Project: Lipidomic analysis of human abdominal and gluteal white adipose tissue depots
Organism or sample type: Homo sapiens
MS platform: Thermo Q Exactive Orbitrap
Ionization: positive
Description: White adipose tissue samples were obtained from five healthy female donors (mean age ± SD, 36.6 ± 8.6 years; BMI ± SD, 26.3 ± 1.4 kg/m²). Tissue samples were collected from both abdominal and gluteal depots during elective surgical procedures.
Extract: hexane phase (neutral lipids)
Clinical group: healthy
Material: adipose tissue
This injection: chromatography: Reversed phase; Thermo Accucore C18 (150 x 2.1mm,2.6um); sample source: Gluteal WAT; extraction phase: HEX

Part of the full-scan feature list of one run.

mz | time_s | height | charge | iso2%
343.2960 | 831 | 2.4e5 | - | -
726.6252 | 831 | 2.3e5 | 1 | -
704.5835 | 831 | 2.0e5 | - | -
637.3067 | 831 | 1.9e5 | - | -
730.5996 | 831 | 1.7e5 | - | -
724.6097 | 831 | 1.6e5 | 1 | -
655.3368 | 831 | 1.5e5 | - | -
476.3306 | 831 | 1.2e5 | - | -
682.3649 | 831 | 1.1e5 | - | -
687.2032 | 831 | 8.7e4 | - | -
863.7541 | 831 | 8.5e4 | - | -
668.5974 | 834 | 3.8e5 | - | -
820.7040 | 834 | 1.8e5 | 1 | -
464.3752 | 834 | 1.3e5 | - | -
552.1982 | 834 | 8.3e4 | - | -
792.6732 | 836 | 1.3e6 | 1 | 23
600.5715 | 836 | 1.0e6 | 1 | -
734.6301 | 836 | 5.5e5 | 1 | -
813.6030 | 836 | 2.5e5 | 1 | -
837.6597 | 836 | 2.0e5 | 1 | -
605.5136 | 836 | 1.6e5 | - | -
446.8891 | 836 | 8.5e4 | - | -
797.6286 | 839 | 1.1e6 | 1 | 15
727.5291 | 839 | 6.1e5 | - | -
269.2269 | 839 | 1.9e5 | - | -
813.6586 | 839 | 1.1e5 | - | -
881.7626 | 839 | 8.3e4 | - | -
766.6573 | 842 | 1.4e6 | 1 | 15
771.6128 | 842 | 1.2e6 | 1 | 19
787.5869 | 842 | 2.9e5 | 1 | -
493.3899 | 842 | 9.2e4 | - | -
396.9078 | 842 | 7.5e4 | - | -
745.5977 | 844 | 2.5e5 | 1 | -
831.6684 | 847 | 9.8e4 | - | -
432.2817 | 847 | 8.7e4 | - | -
436.3434 | 850 | 1.2e6 | 1 | -
777.6383 | 850 | 4.6e5 | - | -
740.6419 | 850 | 3.8e5 | 1 | -
351.1001 | 850 | 2.8e5 | - | -
358.1513 | 850 | 1.4e5 | - | -
643.5707 | 850 | 1.4e5 | - | -
324.2177 | 850 | 1.3e5 | - | -
358.8548 | 850 | 1.1e5 | - | -
826.7123 | 850 | 9.5e4 | - | -
681.9989 | 850 | 9.1e4 | - | -
280.2358 | 850 | 8.7e4 | - | -
330.3373 | 850 | 8.5e4 | - | -
285.3352 | 850 | 8.2e4 | - | -
732.6147 | 852 | 1.3e6 | 1 | -
429.2411 | 852 | 1.1e6 | 1 | -
685.4377 | 852 | 1.0e6 | 1 | 11
701.4101 | 852 | 9.6e5 | 1 | -
701.5129 | 852 | 7.4e5 | - | -
737.5709 | 852 | 5.8e5 | 1 | -
755.6553 | 852 | 4.4e5 | - | -
668.5840 | 852 | 4.3e5 | 1 | -
681.4219 | 852 | 2.9e5 | - | -
300.8961 | 852 | 2.4e5 | - | -
673.5386 | 852 | 2.3e5 | 1 | -
753.5447 | 852 | 2.3e5 | 1 | -
682.4243 | 852 | 2.1e5 | 1 | -
505.8648 | 852 | 1.9e5 | - | -
369.8887 | 852 | 1.8e5 | - | -
291.2537 | 852 | 1.8e5 | - | -
573.8516 | 852 | 1.6e5 | - | -
493.1235 | 852 | 1.5e5 | - | -
902.7471 | 852 | 1.2e5 | - | -
464.8959 | 852 | 1.2e5 | - | -
283.2272 | 852 | 1.1e5 | - | -
414.1838 | 852 | 1.1e5 | - | -
710.5937 | 852 | 1.0e5 | - | -
385.2109 | 852 | 1.0e5 | - | -
561.1113 | 852 | 1.0e5 | - | -
342.8694 | 852 | 9.3e4 | - | -
385.8738 | 852 | 9.3e4 | - | -
409.2720 | 852 | 8.9e4 | - | -
652.5533 | 852 | 8.7e4 | - | -
558.5113 | 852 | 8.5e4 | - | -
558.8593 | 852 | 8.2e4 | - | -
253.1805 | 852 | 8.1e4 | - | -
341.2330 | 852 | 8.0e4 | - | -
860.5973 | 852 | 7.9e4 | - | -
495.8354 | 852 | 7.7e4 | - | -
340.3944 | 852 | 7.7e4 | - | -
432.3332 | 852 | 7.6e4 | - | -
758.6310 | 855 | 5.4e5 | 1 | -
647.5059 | 855 | 4.2e5 | - | -
594.5823 | 855 | 1.9e5 | - | -
368.8836 | 855 | 1.8e5 | - | -
858.7205 | 855 | 1.5e5 | - | -
422.3271 | 855 | 1.4e5 | - | -
571.9324 | 855 | 1.3e5 | - | -
838.7492 | 855 | 1.1e5 | - | -
289.2744 | 855 | 1.1e5 | - | -
328.3582 | 855 | 1.1e5 | - | -
301.9009 | 855 | 9.9e4 | - | -
908.7919 | 855 | 9.2e4 | - | -
513.4204 | 855 | 9.1e4 | - | -
469.3942 | 855 | 8.5e4 | - | -
490.3757 | 855 | 8.2e4 | - | -
795.7285 | 855 | 7.9e4 | - | -
620.5988 | 858 | 3.4e5 | 1 | -
515.8931 | 858 | 2.5e5 | - | -
317.1157 | 858 | 1.2e5 | - | -
372.1369 | 858 | 1.1e5 | - | -
779.5620 | 858 | 1.1e5 | - | -
424.2036 | 858 | 8.2e4 | - | -
307.1909 | 860 | 9.0e4 | - | -
317.8863 | 863 | 7.4e4 | - | -
782.5848 | 866 | 4.9e5 | - | -
765.5576 | 866 | 3.2e5 | - | -
605.5130 | 866 | 8.3e4 | - | -
694.6001 | 868 | 3.9e5 | 1 | -
699.5554 | 868 | 2.9e5 | 1 | -
469.3303 | 868 | 1.5e5 | - | -
352.2468 | 868 | 1.3e5 | - | -
576.5372 | 868 | 1.1e5 | - | -
719.8560 | 868 | 8.3e4 | - | -
532.8833 | 868 | 7.1e4 | - | -
299.2225 | 868 | 6.7e4 | - | -
359.2057 | 868 | 6.4e4 | - | -
393.2994 | 871 | 5.3e5 | - | -
789.6020 | 871 | 2.5e5 | - | -
559.5186 | 874 | 1.2e5 | - | -
326.2333 | 874 | 7.6e4 | - | -
720.6154 | 876 | 2.5e5 | - | -
725.5712 | 876 | 2.1e5 | - | -
349.0609 | 876 | 1.0e5 | - | -
391.1080 | 876 | 8.3e4 | - | -
301.1417 | 879 | 9.3e5 | 1 | -
666.6051 | 879 | 4.9e5 | 1 | -
671.5608 | 879 | 3.8e5 | 1 | -
592.6047 | 879 | 2.1e5 | - | -
538.3994 | 879 | 1.1e5 | - | -
863.6762 | 879 | 1.1e5 | - | -
270.2799 | 879 | 7.5e4 | - | -
536.1674 | 879 | 7.2e4 | - | -
522.3864 | 879 | 6.5e4 | - | -
372.1670 | 882 | 9.1e4 | - | -
552.1986 | 882 | 7.2e4 | - | -
335.1260 | 884 | 7.7e5 | - | -
394.3026 | 884 | 1.5e5 | - | -
825.6602 | 884 | 1.3e5 | - | -
787.6410 | 884 | 1.3e5 | - | -
284.9108 | 884 | 8.5e4 | - | -
761.2220 | 884 | 8.2e4 | - | -
314.2779 | 884 | 7.9e4 | - | -
439.8731 | 884 | 7.9e4 | - | -
267.2325 | 884 | 7.7e4 | - | -
815.6727 | 887 | 2.2e5 | - | -
820.7042 | 887 | 1.4e5 | - | -
889.6917 | 887 | 1.3e5 | - | -
721.6189 | 887 | 1.2e5 | - | -
603.5358 | 887 | 1.1e5 | - | -
261.1117 | 887 | 9.1e4 | - | -
764.6415 | 887 | 8.7e4 | - | -
455.3147 | 887 | 8.2e4 | - | -
684.6074 | 890 | 1.2e6 | 1 | -
703.5293 | 890 | 1.2e6 | 1 | 16
677.5134 | 890 | 8.4e5 | 1 | -
508.5466 | 890 | 2.7e5 | - | -
799.6437 | 890 | 9.8e4 | - | -
504.3913 | 890 | 8.5e4 | - | -
279.1808 | 890 | 8.2e4 | - | -
784.6443 | 892 | 3.0e5 | 1 | -
690.5646 | 892 | 1.3e5 | - | -
790.6060 | 892 | 1.2e5 | - | -
884.7366 | 892 | 1.2e5 | - | -
377.3269 | 892 | 1.0e5 | - | -
654.6176 | 895 | 1.3e6 | 1 | -
638.6575 | 895 | 7.1e5 | 1 | -
763.5869 | 895 | 2.8e5 | 1 | -
518.4073 | 895 | 9.4e4 | - | -
396.9077 | 895 | 7.3e4 | - | -
645.5444 | 898 | 1.5e6 | 1 | -
640.5891 | 898 | 1.4e6 | 1 | -
834.7199 | 898 | 1.2e6 | 1 | -
744.6146 | 898 | 3.2e5 | 1 | -
855.6488 | 898 | 1.8e5 | - | -
749.5702 | 898 | 1.5e5 | - | -
411.3477 | 898 | 8.9e4 | - | -
642.5326 | 898 | 7.8e4 | - | -
839.6750 | 900 | 1.2e6 | 1 | -
808.7040 | 900 | 7.2e5 | 1 | -
634.6148 | 900 | 2.4e5 | - | -
289.2742 | 900 | 9.5e4 | - | -
452.2350 | 900 | 8.4e4 | - | -
813.6590 | 903 | 6.7e5 | 1 | -
811.6683 | 903 | 1.5e5 | - | -
881.6638 | 903 | 1.3e5 | - | -
298.2463 | 903 | 1.0e5 | - | -
737.6489 | 906 | 9.4e5 | 1 | -
619.5287 | 906 | 5.0e5 | 1 | -
614.5726 | 906 | 2.4e5 | - | -
304.1551 | 906 | 9.6e4 | - | -
865.6908 | 908 | 8.6e5 | 1 | -
904.7621 | 908 | 2.5e5 | - | -
770.6298 | 908 | 2.0e5 | - | -
308.2803 | 908 | 9.5e4 | - | -
909.7192 | 908 | 9.2e4 | - | -
